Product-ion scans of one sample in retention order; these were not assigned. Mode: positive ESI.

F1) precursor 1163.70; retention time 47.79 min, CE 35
1151.81 11
1151.08 8
1150.31 98
1145.55 5
1139.22 100
1134.04 15
1094.68 16
1079.55 5
1073.80 32
1070.04 21
1047.93 14
1024.60 17
1014.53 11
895.55 15
742.82 7
668.57 9
636.65 12
591.85 9

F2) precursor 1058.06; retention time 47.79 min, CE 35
1045.22 48
1040.95 52
1034.97 100
1024.00 20
1020.14 47
1005.10 30
1000.42 59
996.59 69
995.73 70
986.15 32
975.79 23
918.04 43
898.68 33
887.58 44
875.23 35
828.23 21
526.38 35
485.49 33

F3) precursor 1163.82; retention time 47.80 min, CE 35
1135.19 98
1092.63 30
848.66 100
781.78 62

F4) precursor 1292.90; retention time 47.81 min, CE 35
1278.56 34
1277.17 27
1271.37 100
1267.87 35
1265.79 19
1243.67 33
1239.50 69
1237.52 26
1226.59 42
1201.80 23
1178.96 17
1145.77 18
1138.05 18
1137.00 23
1119.26 39
1106.36 68
1069.22 25
1061.43 20

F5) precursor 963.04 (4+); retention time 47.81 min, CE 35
1987.61 11
1985.41 24
1980.56 20
1975.44 100
1971.08 7
1969.95 7
1961.72 18
1956.48 18
1943.34 13
1931.31 6
1924.02 9
1918.02 30
1207.30 25
1137.23 12
1036.91 9
933.90 8
919.34 7
900.52 8

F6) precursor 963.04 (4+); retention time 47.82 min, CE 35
1999.72 23
1998.48 33
1994.29 34
1992.17 20
1990.06 83
1982.68 100
1980.27 21
1978.90 17
1977.01 48
1975.11 38
1962.86 57
1956.24 13
1953.29 18
1948.87 29
1936.51 17
1928.67 25
1869.38 39
1858.84 15

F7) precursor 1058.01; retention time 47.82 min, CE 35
1048.66 22
1044.36 100
1042.73 29
1037.43 17
1030.86 16
1028.01 75
1022.10 47
1020.40 57
1013.27 19
1010.13 24
1000.04 31
971.22 29
949.27 23
944.75 19
930.58 17
829.27 27
737.28 29
451.44 16

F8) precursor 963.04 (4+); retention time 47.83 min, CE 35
1991.51 13
1986.29 11
1983.67 11
1969.87 12
1962.43 49
1953.83 13
1934.01 14
1378.63 12
1207.41 100
1195.37 12
1151.82 13
1137.31 66
1036.96 42
984.86 12
934.07 71
919.53 33
905.67 19
900.40 33

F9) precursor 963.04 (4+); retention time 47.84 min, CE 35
1998.63 50
1994.89 25
1986.35 36
1981.78 31
1976.57 33
1975.59 85
1972.76 25
1959.80 82
1954.26 41
1952.15 26
1950.56 26
1864.53 30
1207.35 100
1137.30 67
1036.97 58
934.02 83
919.43 42
900.56 30

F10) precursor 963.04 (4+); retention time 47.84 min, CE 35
1992.02 25
1987.80 11
1986.33 28
1983.41 20
1943.48 13
1928.51 11
1378.59 20
1350.10 14
1207.41 100
1195.46 12
1151.81 10
1137.36 70
1037.00 46
984.89 14
934.07 77
919.60 36
905.81 19
900.41 36

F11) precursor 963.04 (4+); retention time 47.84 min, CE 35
1996.34 27
1995.60 56
1992.88 51
1990.55 23
1989.12 26
1984.89 53
1984.26 83
1978.12 23
1975.27 36
1974.32 66
1972.30 49
1959.27 69
1957.90 100
1943.57 23
1937.00 63
1921.27 21
1894.81 23
1893.10 79

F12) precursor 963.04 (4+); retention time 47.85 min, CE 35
1988.46 8
1954.03 10
1930.38 25
1378.54 13
1350.04 13
1293.61 11
1207.50 100
1195.50 15
1151.72 10
1137.41 65
1094.71 14
1037.03 38
984.95 16
934.21 70
919.58 43
905.79 18
900.46 37
862.68 9

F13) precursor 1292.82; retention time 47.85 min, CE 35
1274.90 66
1216.18 22
1208.33 47
1206.96 100
1195.59 27
1134.14 23
1129.88 42
1099.70 21
1094.77 15
1044.04 43
1028.66 43
1010.37 52
940.78 22
917.67 47
839.54 19
799.86 20
772.42 15
623.21 26

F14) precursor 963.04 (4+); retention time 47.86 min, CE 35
1995.35 39
1989.31 41
1983.41 59
1980.72 27
1961.32 21
1957.68 11
1952.29 33
1950.58 19
1207.35 100
1151.71 11
1137.25 77
1094.68 12
1036.99 48
933.94 65
919.38 34
905.78 20
900.31 52
898.71 11

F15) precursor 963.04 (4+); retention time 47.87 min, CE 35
1999.37 12
1997.53 15
1996.71 15
1991.49 14
1988.48 23
1933.47 10
1379.03 9
1207.43 100
1195.45 14
1151.78 14
1137.38 69
1094.77 11
1036.83 40
984.94 17
934.09 84
919.61 39
905.90 20
900.46 51

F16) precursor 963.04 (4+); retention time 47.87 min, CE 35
1998.44 58
1996.80 16
1992.95 28
1992.22 32
1985.59 55
1984.79 16
1980.17 15
1978.73 26
1974.63 17
1972.68 20
1969.80 44
1967.03 16
1963.27 24
1950.82 34
1940.92 100
1926.68 98
1910.69 15
1880.20 16

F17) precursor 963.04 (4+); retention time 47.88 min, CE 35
1999.59 14
1993.94 13
1992.32 16
1988.52 15
1947.33 22
1378.98 14
1293.94 14
1207.89 65
1207.23 66
1195.51 22
1151.75 13
1137.46 85
1037.11 72
984.84 13
934.11 100
919.53 49
905.87 20
900.48 38

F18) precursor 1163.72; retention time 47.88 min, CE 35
1151.93 37
1148.35 56
1147.40 32
1145.76 100
1144.25 90
1142.75 48
1136.21 67
1130.41 76
1128.39 94
1105.40 33
1102.11 55
1083.47 53
1082.20 33
1044.48 47
1041.55 79
1040.68 44
1039.84 45
1000.41 69

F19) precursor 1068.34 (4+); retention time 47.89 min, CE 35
1999.46 58
1993.41 85
1992.47 20
1991.38 68
1986.59 54
1985.05 19
1983.81 43
1979.83 38
1978.44 25
1977.48 77
1972.18 22
1963.54 27
1953.28 100
1947.75 19
1924.33 25
1922.25 21
1907.50 24
1891.16 19

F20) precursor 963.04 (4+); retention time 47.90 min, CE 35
1987.43 8
1984.68 7
1977.61 7
1928.45 7
1378.94 11
1349.95 8
1207.52 100
1195.49 11
1151.82 10
1137.50 57
1094.82 9
1037.07 38
984.97 11
934.15 72
919.51 36
905.87 16
900.70 25
899.94 8

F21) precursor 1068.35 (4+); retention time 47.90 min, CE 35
1999.89 36
1997.74 69
1995.96 27
1993.25 50
1985.81 27
1984.81 29
1982.63 65
1980.46 31
1963.80 44
1962.24 25
1959.07 68
1955.12 33
1917.59 43
1915.71 100
1277.93 30
1177.35 45
1125.28 29
1040.63 30

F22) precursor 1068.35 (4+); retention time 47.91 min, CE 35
1994.63 53
1991.21 28
1989.18 33
1980.12 100
1978.81 81
1975.06 21
1972.74 20
1969.28 39
1967.18 48
1965.09 71
1960.19 24
1955.79 46
1954.10 41
1952.82 21
1941.61 34
1936.55 20
1935.80 32
1932.04 21

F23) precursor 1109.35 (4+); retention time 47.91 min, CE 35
1994.85 23
1993.66 68
1990.50 12
1989.38 21
1986.22 55
1983.63 13
1982.62 32
1981.24 36
1977.86 14
1976.55 18
1975.63 42
1974.27 23
1964.71 15
1947.33 100
1931.98 16
1909.70 25
1896.67 19
1837.56 14

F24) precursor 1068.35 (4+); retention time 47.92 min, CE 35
1994.06 22
1992.80 15
1988.56 13
1985.98 13
1984.65 17
1976.52 12
1971.41 27
1967.07 21
1960.13 17
1958.11 14
1953.22 13
1943.16 15
1940.12 19
1936.26 100
1932.68 30
1923.73 21
1902.01 20
1901.41 23

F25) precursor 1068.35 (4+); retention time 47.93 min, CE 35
1997.37 100
1994.17 22
1992.49 72
1991.87 27
1987.75 19
1978.53 27
1969.97 25
1955.45 36
1950.64 19
1949.57 18
1947.85 20
1915.70 33
1886.62 20
1347.86 19
1277.66 41
1177.20 35
1040.79 48
937.65 16

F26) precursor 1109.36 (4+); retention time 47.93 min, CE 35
1999.54 59
1995.53 21
1990.43 65
1987.26 24
1984.79 22
1981.43 27
1979.59 31
1978.57 20
1976.56 25
1974.26 23
1973.65 39
1971.48 23
1966.82 23
1948.08 53
1931.54 100
1922.71 32
1910.88 27
1909.75 46

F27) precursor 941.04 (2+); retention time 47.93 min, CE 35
1461.92 12
1460.91 18
1441.94 16
1440.84 31
1264.84 13
1152.89 12
1151.80 43
1139.65 12
1094.80 16
983.56 10
898.63 14
882.82 100
873.74 9
826.20 64
795.69 12
731.23 22
730.36 17
441.39 7

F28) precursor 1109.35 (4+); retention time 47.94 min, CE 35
1998.67 13
1998.01 100
1984.58 31
1982.02 8
1969.93 19
1968.91 7
1967.19 8
1957.73 14
1953.37 20
1952.46 13
1947.10 9
1933.08 15
1923.87 9
1914.07 16
1889.90 8
1874.44 7
1503.89 8
1003.01 7

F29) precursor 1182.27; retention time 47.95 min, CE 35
1142.11 82
1089.17 19
1069.58 25
1065.83 100
1042.87 42
998.90 21
989.26 14
929.73 55
907.63 22
863.89 24
825.59 40
809.76 44
792.67 31
764.61 23
728.97 20
654.22 25
625.99 15
497.50 21

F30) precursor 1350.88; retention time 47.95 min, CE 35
1332.10 74
1322.99 38
1317.79 100
1310.35 54
1309.37 20
1297.00 19
1238.68 10
1210.45 11
1206.74 21
1151.88 17
1135.34 24
1132.57 10
1054.21 26
1018.58 15
875.08 12
742.48 9
551.92 13
509.24 10

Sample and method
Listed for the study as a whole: food metagenome, blank sample
Mass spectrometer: LTQ-FT (Thermo Fisher Scientific)
Run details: food: Cheese (Parmesan); organism: food metagenome
Study: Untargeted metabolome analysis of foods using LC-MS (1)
